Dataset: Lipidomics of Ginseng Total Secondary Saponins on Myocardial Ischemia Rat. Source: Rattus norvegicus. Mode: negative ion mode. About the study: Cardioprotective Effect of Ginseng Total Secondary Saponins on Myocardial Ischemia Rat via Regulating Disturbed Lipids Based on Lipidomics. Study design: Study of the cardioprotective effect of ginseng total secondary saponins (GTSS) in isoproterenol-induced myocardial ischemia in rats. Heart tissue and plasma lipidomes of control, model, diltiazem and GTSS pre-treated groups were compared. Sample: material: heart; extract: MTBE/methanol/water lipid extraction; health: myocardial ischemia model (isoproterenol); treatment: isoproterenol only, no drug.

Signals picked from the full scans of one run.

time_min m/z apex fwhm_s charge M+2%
12.34 748.890 3.5e3 6 - -
12.34 747.913 3.4e3 7 3 -
12.34 748.071 3.3e3 8 - -
12.34 746.911 2.2e3 7 - -
12.35 836.581 1.3e4 5 1 -
12.35 747.251 6.7e3 9 2 -
12.35 747.229 4.0e3 7 - -
12.35 747.129 3.4e3 7 1 -
12.35 748.723 2.8e3 7 - -
12.37 797.533 1.1e4 9 1 -
12.37 801.509 9.8e3 8 - -
12.37 747.736 6.4e3 11 1 -
12.37 747.264 6.0e3 7 2 -
12.37 747.817 5.2e3 9 - -
12.37 827.162 2.9e3 11 - -
12.37 746.931 2.3e3 12 - -
12.39 748.541 1.1e4 11 - -
12.39 768.555 1.0e4 5 - -
12.39 414.293 8.4e3 4 - -
12.39 748.577 8.1e3 10 - -
12.39 688.492 6.8e3 6 - -
12.39 747.784 6.4e3 11 - -
12.39 819.550 6.2e3 7 - -
12.39 748.645 6.2e3 8 - -
12.39 747.223 5.5e3 13 2 -
12.39 747.244 5.5e3 9 2 -
12.39 747.811 5.0e3 8 - -
12.39 747.831 4.7e3 9 3 -
12.39 747.140 4.6e3 11 - -
12.39 747.239 4.6e3 14 2 -
12.39 747.215 4.5e3 10 2 -
12.39 747.803 4.4e3 12 - -
12.39 747.777 4.4e3 10 - -
12.39 747.859 4.4e3 7 2 -
12.39 747.203 4.3e3 11 2 -
12.39 747.825 4.3e3 12 2 -
12.39 747.871 4.2e3 8 2 -
12.39 747.124 4.2e3 8 1 -
12.39 747.111 3.9e3 6 - -
12.39 747.195 3.8e3 6 1 -
12.39 747.838 3.8e3 13 3 -
12.39 747.892 3.7e3 12 - -
12.39 747.086 3.3e3 8 - -
12.39 748.639 3.2e3 13 - -
12.39 747.003 3.2e3 7 - -
12.39 747.059 3.0e3 10 - -
12.39 746.821 2.2e3 6 - -
12.40 862.596 4.9e3 6 - -
12.40 747.879 3.7e3 11 3 -
12.40 747.932 2.4e3 6 3 -
12.42 806.494 1.3e4 5 1 -
12.44 792.543 7.5e3 6 - -
12.44 816.551 4.2e3 7 - -
12.47 749.536 1.3e4 5 - -
12.48 762.565 6.6e3 6 - -
12.48 880.563 5.9e3 5 1 -
12.48 406.290 4.9e3 4 - -
12.50 774.547 1.4e4 5 - -
12.50 439.301 1.3e4 5 2 -
12.50 803.195 7.8e3 6 - -
12.50 866.591 7.2e3 8 1 -
12.50 868.562 6.2e3 5 - -
12.50 851.563 5.3e3 11 - -
12.50 879.536 4.1e3 4 - -
12.50 805.190 4.1e3 5 - -
12.50 878.825 3.5e3 5 - -
12.50 827.544 2.7e3 8 - -
12.50 879.507 2.5e3 5 - -
12.52 904.606 7.2e3 5 - -
12.52 864.612 6.5e3 6 - -
12.52 878.303 1.7e3 5 - -
12.53 778.536 1.4e4 6 1 -
12.53 913.581 1.3e4 6 1 -
12.53 713.473 4.7e3 5 - -
12.55 843.583 1.4e4 4 - -
12.55 842.591 1.3e4 5 - -
12.55 702.507 8.7e3 5 - -
12.55 761.533 5.8e3 5 - -
12.60 402.292 1.1e4 5 - -
12.60 744.554 7.9e3 6 - -
12.60 440.302 5.4e3 5 - -
12.60 791.573 5.1e3 9 - -
12.62 854.296 3.4e3 4 2 -
12.62 855.189 3.0e3 5 3 -
12.63 794.570 1.3e4 6 1 -
12.63 844.561 1.0e4 6 - -
12.63 854.332 4.9e3 6 3 -
12.63 855.476 4.3e3 6 - -
12.63 854.866 4.1e3 6 2 -
12.63 854.954 3.7e3 4 - -
12.63 855.709 3.6e3 8 - -
12.63 854.884 3.2e3 4 - -
12.63 854.237 2.6e3 8 - -
12.65 791.523 1.1e4 4 1 -
12.65 728.523 1.0e4 10 - -
12.65 816.554 8.1e3 6 1 -
12.65 724.528 7.8e3 9 - -
12.65 854.319 3.8e3 5 2 -
12.65 854.250 3.3e3 6 - -
12.65 854.994 3.1e3 6 - -
12.68 830.312 6.0e3 5 2 -
12.68 829.930 4.0e3 4 - -
12.70 832.575 1.4e4 4 - -
12.70 831.639 1.2e4 5 - -
12.70 830.302 8.5e3 3 2 -
12.70 830.327 7.2e3 4 2 -
12.70 830.319 6.8e3 4 2 -
12.70 830.230 6.6e3 5 2 -
12.70 830.278 6.4e3 5 2 -
12.70 830.336 6.3e3 4 2 -
12.70 830.860 6.1e3 5 - -
12.70 853.643 6.0e3 8 - -
12.70 831.716 5.9e3 8 - -
12.70 830.918 5.8e3 4 2 -
12.70 830.902 5.7e3 3 1 -
12.70 830.295 5.6e3 4 2 -
12.70 830.886 5.2e3 4 - -
12.70 831.730 4.9e3 4 - -
12.70 831.768 4.8e3 7 - -
12.70 831.704 4.8e3 4 - -
12.70 830.851 4.8e3 4 - -
12.70 830.253 4.4e3 4 - -
12.70 831.801 3.9e3 4 - -
12.70 831.756 3.6e3 6 - -
12.71 608.525 1.3e4 3 - -
12.71 777.612 1.1e4 4 - -
12.76 716.879 2.6e3 5 - -
12.78 789.612 9.6e3 5 1 -
12.78 767.572 8.4e3 6 - -
12.78 716.637 6.0e3 9 - -
12.78 766.868 6.0e3 5 - -
12.78 766.824 5.3e3 8 - -
12.78 766.251 5.0e3 5 2 -
12.78 767.403 4.8e3 5 - -
12.78 766.810 4.8e3 5 2 -
12.78 766.789 4.8e3 8 - -
12.78 766.817 4.3e3 4 2 -
12.78 767.668 4.3e3 4 - -
12.78 766.269 4.3e3 4 2 -
12.78 717.351 3.0e3 6 - -
12.79 814.559 6.9e3 8 - -
12.79 766.804 5.8e3 6 2 -
12.79 766.740 5.2e3 5 - -
12.79 766.850 3.9e3 6 - -
12.79 766.840 3.6e3 8 - -
12.79 858.584 3.6e3 7 - -
12.79 767.384 3.6e3 4 - -
12.79 716.277 3.5e3 4 2 -
12.81 717.422 4.9e3 7 - -
12.81 716.252 4.0e3 6 2 -
12.81 716.743 3.8e3 8 - -
12.81 716.244 3.7e3 7 2 -
12.81 717.410 3.5e3 4 - -
12.81 716.218 3.4e3 7 2 -
12.81 716.843 3.2e3 5 3 -
12.81 717.370 3.1e3 10 - -
12.81 716.858 2.8e3 4 3 -
12.81 716.818 2.7e3 9 - -
12.81 716.172 2.4e3 5 - -
12.83 716.828 3.3e3 6 - -
12.83 716.806 2.9e3 6 2 -
12.83 717.099 2.4e3 8 3 -
12.86 819.594 1.1e4 9 - -
12.86 740.492 7.8e3 9 - -
12.86 826.499 6.2e3 4 - -
12.86 805.533 5.8e3 5 - -
12.86 742.801 4.8e3 6 - -
12.86 793.514 2.4e3 12 - -
12.88 806.567 6.4e3 6 - -
12.88 779.518 5.1e3 8 - -
12.88 840.575 4.7e3 4 - -
12.89 898.577 6.2e3 6 - -
12.91 831.660 6.2e3 4 - -
12.92 795.554 9.7e3 8 - -
12.92 833.436 2.4e3 7 - -
12.94 908.638 8.5e3 7 - -
12.94 1014.709 7.3e3 7 - -
12.94 832.262 5.0e3 4 2 -
12.94 832.843 5.0e3 5 - -
12.94 833.006 4.0e3 4 2 -
12.94 832.924 3.8e3 4 - -
12.96 916.568 1.0e4 7 - -
12.96 832.810 5.3e3 4 - -
12.96 832.311 4.3e3 4 2 -
12.96 832.341 4.3e3 4 2 -
12.96 833.714 3.6e3 6 - -
12.96 832.350 3.4e3 5 2 -
12.96 832.224 3.2e3 6 - -
12.96 832.835 3.2e3 10 - -
12.96 832.139 2.9e3 6 - -
12.96 832.107 2.6e3 4 - -
12.96 831.992 2.5e3 7 3 -
12.96 832.242 1.8e3 4 - -
12.97 833.727 6.2e3 7 - -
12.97 743.606 6.0e3 7 - -
12.97 832.358 4.5e3 6 3 -
12.97 832.885 4.4e3 4 - -
12.97 832.910 4.1e3 4 - -
12.97 832.319 3.7e3 4 2 -
12.97 832.303 2.9e3 7 - -
